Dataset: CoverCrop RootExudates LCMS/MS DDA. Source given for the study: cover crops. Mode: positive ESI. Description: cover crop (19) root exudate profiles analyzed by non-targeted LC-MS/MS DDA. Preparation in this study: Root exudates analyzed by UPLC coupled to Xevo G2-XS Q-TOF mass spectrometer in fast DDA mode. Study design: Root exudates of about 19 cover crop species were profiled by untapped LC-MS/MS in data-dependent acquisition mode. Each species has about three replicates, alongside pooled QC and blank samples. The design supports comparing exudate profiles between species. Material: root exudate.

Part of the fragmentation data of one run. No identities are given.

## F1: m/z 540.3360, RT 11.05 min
182.0701 100
287.9805 83
314.2035 77
373.1310 99
373.1458 95
384.2584 66
401.2828 88
456.1828 95
483.3518 74
522.3656 68

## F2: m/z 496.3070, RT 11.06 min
141.1258 66
217.1419 82
223.1543 74
264.2290 66
288.0052 74
338.2171 60
343.0360 52
413.3053 100
419.6763 60
479.3583 72

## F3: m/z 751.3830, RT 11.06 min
219.1069 1
251.1109 1
251.1793 2
255.0968 1
258.1647 1
477.7653 2
567.7559 1
687.0092 1
733.4083 1
751.3906 100

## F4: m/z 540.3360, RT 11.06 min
177.0286 43
179.1062 46
204.1050 47
235.1880 46
373.1293 100
388.2922 43
416.3215 58
441.9212 62
497.3398 50
499.3028 46

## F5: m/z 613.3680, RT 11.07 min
89.0616 42
133.0901 82
177.1135 100
235.1555 30
260.2196 29
305.2466 41
362.3164 29
488.2069 56
584.8528 24
597.4586 42

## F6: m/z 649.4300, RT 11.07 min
304.2307 10
348.1883 9
400.2878 13
464.9759 9
478.2979 10
524.3282 9
531.5724 12
538.2573 15
592.3530 9
649.4224 100

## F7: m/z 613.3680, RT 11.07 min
89.0586 22
89.0650 16
109.1005 20
133.0868 73
154.1193 14
177.1201 19
301.1326 14
335.2242 25
415.2520 22
613.3629 100

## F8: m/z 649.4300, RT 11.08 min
360.2001 100
392.2655 64
506.8268 42
522.0553 49
550.3247 59
589.3304 42
617.8918 59
618.2525 43
630.3517 42
632.3730 43

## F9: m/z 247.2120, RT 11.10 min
81.0739 24
83.0618 23
91.0618 21
93.0662 32
93.0719 31
107.0620 22
107.0854 31
124.0853 100
124.0939 42
135.1190 78

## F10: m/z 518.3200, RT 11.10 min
149.0967 60
181.1222 57
342.2125 75
362.1797 60
395.2711 100
397.1445 99
399.3097 86
427.2858 88
438.1578 60
487.3066 82

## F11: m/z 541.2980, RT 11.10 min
213.1077 27
223.0942 37
223.1073 32
298.1178 25
329.2249 29
373.1275 100
398.2049 66
415.2818 24
416.2167 28
460.2015 22

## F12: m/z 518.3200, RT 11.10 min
152.0838 47
169.0901 71
261.2206 49
270.1511 51
318.2549 56
383.2867 54
419.7471 55
438.1591 100
459.3089 45
477.3261 49

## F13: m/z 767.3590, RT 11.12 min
147.9030 5
219.1552 4
374.3588 4
417.1324 2
467.1814 2
683.0239 3
704.4929 3
724.4288 2
762.7276 3
767.3617 100

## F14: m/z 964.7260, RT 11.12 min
117.0906 47
117.0986 43
233.1695 62
233.1839 100
291.2023 48
459.3042 55
708.2194 45
730.0045 51
922.3480 66
947.4905 75

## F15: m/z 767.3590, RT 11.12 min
460.2986 7
475.2607 4
540.4307 8
616.7624 4
622.2913 5
625.2679 4
634.8952 10
692.0848 4
726.4514 4
767.3665 100

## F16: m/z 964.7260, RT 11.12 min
115.0730 11
117.0914 47
175.1359 54
233.1757 11
291.2283 15
408.3073 12
838.4439 12
897.3848 13
918.4636 24
964.7378 100

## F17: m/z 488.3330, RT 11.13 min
148.9306 30
163.0757 40
271.1776 24
295.1944 40
321.1488 31
422.2365 26
444.2216 51
445.2254 40
471.2938 35
488.3339 100

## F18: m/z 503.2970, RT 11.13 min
147.0063 65
147.0456 65
250.9712 60
289.1877 74
330.1820 94
346.2112 76
362.1937 57
379.1623 100
391.2133 75
486.3721 75

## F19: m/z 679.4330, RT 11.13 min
123.0829 50
186.1020 46
371.1125 100
419.1977 58
482.3516 55
523.2424 58
561.3325 43
591.3209 43
615.2860 62
616.0660 47

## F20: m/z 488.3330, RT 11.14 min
149.0976 27
253.0648 33
281.1414 36
359.1687 28
365.1830 28
395.0203 29
431.8951 55
444.2205 100
447.2494 28
471.3648 32

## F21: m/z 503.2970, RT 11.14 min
192.1517 36
239.9008 32
381.1543 36
385.1905 100
386.2338 43
443.2915 34
473.3268 34
485.2793 37
486.1625 34
486.3077 59

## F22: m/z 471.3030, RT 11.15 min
105.0694 16
153.1391 13
162.1436 15
173.0868 15
201.1276 21
214.1279 15
275.1139 100
324.1205 15
344.2225 12
383.2517 15

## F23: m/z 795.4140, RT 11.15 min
184.1213 1
304.1391 2
421.1924 1
495.2730 2
495.5847 1
533.1503 1
549.3420 1
585.0594 1
720.3552 1
795.4164 100

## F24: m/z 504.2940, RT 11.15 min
134.0970 13
320.2247 17
358.2412 14
359.2724 13
383.1273 14
385.1720 16
485.2494 18
486.3042 100
486.3401 25
487.3113 17

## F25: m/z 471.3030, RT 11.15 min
219.0961 7
261.1586 7
275.1067 100
275.1191 50
276.1341 19
386.1959 10
413.3064 9
427.3374 7
430.2623 7
454.3582 7

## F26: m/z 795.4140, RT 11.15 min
185.0727 1
399.1824 1
422.0163 1
429.3087 1
545.3645 2
561.8362 1
678.4384 1
753.4700 1
762.7634 1
795.4175 100

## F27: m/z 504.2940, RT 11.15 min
109.0773 12
166.1002 11
193.1313 13
343.1808 16
385.1899 15
386.1859 14
444.3112 12
486.3004 100
487.3047 13
504.2963 26

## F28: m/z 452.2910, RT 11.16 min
175.1243 100
283.1939 64
343.1877 51
386.1808 59
395.2032 69
417.2901 67
434.3020 47
434.3170 78
435.2928 55
436.2906 51

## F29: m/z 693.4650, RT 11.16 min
138.0965 13
282.1931 10
321.1954 7
477.2486 8
552.3576 8
630.2068 10
635.2097 13
655.4035 12
671.8804 8
693.4691 100

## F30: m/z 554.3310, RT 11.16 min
123.0824 58
145.0570 40
243.1440 34
258.1211 50
426.2551 59
463.5207 100
468.0011 75
480.3014 46
508.3455 38
514.2596 31

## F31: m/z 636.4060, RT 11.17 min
183.1499 23
380.1890 24
418.1755 39
443.2575 17
495.3931 93
495.4093 100
496.4095 74
602.9410 18
618.4136 23
636.4108 75

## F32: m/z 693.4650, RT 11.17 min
223.1057 47
327.2664 53
328.2595 56
361.2545 97
385.2068 100
521.2853 66
634.4337 74
646.4640 52
650.4188 48
676.3445 48

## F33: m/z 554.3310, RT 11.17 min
109.0686 15
194.1020 13
233.1538 13
290.8340 11
309.0866 12
370.2663 12
404.2550 13
490.3246 17
537.3174 12
554.3357 100

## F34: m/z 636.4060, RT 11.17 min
143.0912 6
217.1273 10
243.2168 11
257.1734 7
495.4080 100
496.4091 12
569.2517 9
595.3319 7
608.3743 10
618.4045 9

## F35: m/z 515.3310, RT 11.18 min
97.0626 12
230.0881 13
300.1570 13
319.1375 100
320.1425 28
362.2350 19
393.1872 15
442.2769 14
457.2169 12
457.3598 14

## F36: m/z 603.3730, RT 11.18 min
270.1986 100
271.2154 76
327.2457 78
333.1648 92
381.1428 74
438.0960 76
501.2988 86
505.1094 82
543.3212 92
598.0620 76

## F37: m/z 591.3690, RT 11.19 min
227.1339 39
335.2082 100
424.1200 40
424.2083 47
457.3234 37
480.2803 36
530.1901 49
551.1647 54
574.3599 40
574.4274 38

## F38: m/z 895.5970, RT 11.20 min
475.1075 2
712.4404 2
725.5192 2
734.9503 6
741.4352 2
771.5211 2
853.4686 2
878.6199 2
887.4387 2
895.6000 100

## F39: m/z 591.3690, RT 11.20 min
241.1772 4
262.1405 4
283.0927 4
298.2979 3
363.2740 5
385.1911 4
490.1703 4
551.1697 8
551.1954 5
591.3750 100

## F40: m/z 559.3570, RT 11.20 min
109.0725 75
123.0830 60
334.1821 92
336.2364 62
361.2832 52
381.2177 43
451.5370 100
469.2385 70
501.3947 50
525.8615 45

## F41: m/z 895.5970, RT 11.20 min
107.0905 2
128.0856 2
637.1915 2
684.1222 2
689.3814 2
690.1584 2
722.3806 3
811.9615 2
851.4157 2
895.5958 100

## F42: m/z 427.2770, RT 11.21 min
121.1042 9
231.0803 6
231.1955 6
289.1791 6
368.2142 5
386.1855 100
387.1815 64
387.2707 6
409.2834 7
410.3220 6

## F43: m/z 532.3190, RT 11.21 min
209.0749 6
265.0455 7
416.2319 8
431.3803 11
451.1883 7
492.2408 15
496.3282 33
496.8319 20
498.3563 8
532.3267 100

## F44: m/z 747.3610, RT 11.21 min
385.1826 100
395.1609 9
396.2404 9
444.2341 9
542.9616 12
586.8351 14
605.2994 12
619.4030 8
620.1846 12
731.5150 18

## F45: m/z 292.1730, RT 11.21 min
91.0554 84
91.0603 100
158.1042 75
222.1345 57
235.1495 58
236.1378 65
237.1242 57
249.1565 74
251.0579 48
263.0816 79

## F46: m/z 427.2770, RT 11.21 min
176.0530 8
231.0746 8
231.0874 9
285.2097 8
296.2146 9
369.2975 10
386.1856 100
387.1683 13
387.1877 15
387.2069 6

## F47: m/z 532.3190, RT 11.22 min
124.0426 21
177.0248 15
181.0960 24
247.1476 34
296.1734 23
298.1928 18
417.3251 31
424.2856 16
450.3194 17
496.3268 100

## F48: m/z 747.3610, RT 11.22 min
79.0594 16
205.1089 15
385.1728 21
385.1874 100
390.4603 11
424.3007 12
532.3868 13
567.3064 17
588.2057 12
629.3415 36

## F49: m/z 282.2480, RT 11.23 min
69.0698 68
69.0774 25
81.0705 55
83.0826 25
93.0746 35
95.0861 100
97.1013 25
107.0872 56
109.0992 24
121.1057 42

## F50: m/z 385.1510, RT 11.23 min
116.0686 74
153.0553 84
199.1086 100
229.1504 70
257.1850 98
273.1343 100
345.2106 66
345.3071 58
346.1489 70
369.2202 52

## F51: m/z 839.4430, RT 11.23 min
125.0582 2
276.1643 2
369.1978 2
401.1562 2
725.3629 2
739.5925 2
754.0909 3
822.4246 2
835.4190 2
839.4441 100

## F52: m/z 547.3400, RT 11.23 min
189.1324 10
201.1261 11
244.1585 15
362.2182 17
379.1655 22
391.2491 10
490.1964 11
504.3438 12
507.3530 11
547.3345 100

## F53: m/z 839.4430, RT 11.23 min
284.1933 2
574.3225 2
699.2678 2
715.4643 3
719.5242 2
727.7722 2
757.3575 2
787.2443 2
822.5714 2
839.4404 100

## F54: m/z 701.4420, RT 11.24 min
291.1741 49
385.1625 32
518.1238 63
527.9788 43
533.7177 33
544.3745 55
563.3303 42
605.8367 40
680.0914 39
686.3856 100

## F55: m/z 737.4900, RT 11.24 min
227.1159 15
335.1960 5
439.3155 5
461.2461 4
596.4484 6
692.3646 4
708.9801 6
720.3473 6
720.4164 5
737.4969 100

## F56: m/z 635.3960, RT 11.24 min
263.1870 33
308.9932 55
360.7512 100
435.2622 37
435.3525 39
452.2445 47
500.1193 47
531.2853 35
553.4253 34
568.1369 33

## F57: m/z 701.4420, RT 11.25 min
173.1671 100
386.1902 65
474.2818 68
496.0757 61
547.5632 57
569.3205 75
635.7067 67
645.2990 51
671.4205 67
685.4525 61

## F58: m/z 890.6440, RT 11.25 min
101.0621 100
102.0635 10
159.1055 14
160.1167 12
175.1378 14
217.1451 20
638.5579 19
763.3456 11
873.6277 11
890.6404 86

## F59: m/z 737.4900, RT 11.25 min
140.0746 46
298.1716 51
395.3004 41
419.2483 42
548.2365 42
567.8799 81
600.3654 100
616.3406 51
663.3318 56
693.2740 48

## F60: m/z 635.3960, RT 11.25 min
128.0775 60
173.0882 100
239.1593 49
338.1505 53
385.1906 64
533.3401 62
549.3926 60
609.0057 53
613.3915 51
627.2464 49
